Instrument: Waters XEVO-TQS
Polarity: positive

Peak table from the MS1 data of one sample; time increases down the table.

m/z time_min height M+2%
275.696 22.31 4.2e6 -
338.104 22.31 4.1e6 -
126.940 22.31 3.9e6 -
154.080 22.31 3.6e6 -
126.684 22.31 3.3e6 -
180.515 22.31 3.3e6 -
126.044 22.36 5.0e6 -
151.008 22.36 3.4e6 -
114.139 22.36 3.3e6 -
142.046 22.36 3.0e6 -
201.958 22.41 4.8e6 -
138.142 22.41 4.4e6 -
207.079 22.41 4.0e6 -
184.036 22.41 3.9e6 -
138.654 22.41 3.9e6 -
211.943 22.41 3.8e6 -
208.039 22.41 3.8e6 -
204.967 22.41 3.5e6 -
139.102 22.47 5.3e6 -
137.950 22.47 4.4e6 -
127.132 22.47 4.1e6 -
122.332 22.47 4.1e6 -
201.894 22.47 4.1e6 -
121.564 22.47 3.8e6 -
337.784 22.47 3.5e6 -
337.848 22.47 3.2e6 -
227.049 22.52 4.5e6 -
164.897 22.52 4.4e6 -
338.232 22.52 4.4e6 -
223.977 22.52 4.3e6 -
168.098 22.52 4.2e6 -
170.914 22.52 4.1e6 -
164.833 22.52 4.1e6 -
127.196 22.52 3.9e6 -
194.917 22.57 4.5e6 -
171.042 22.57 4.0e6 -
211.879 22.57 3.8e6 -
178.915 22.57 3.5e6 -
251.885 22.57 3.5e6 -
333.367 22.62 6.3e6 -
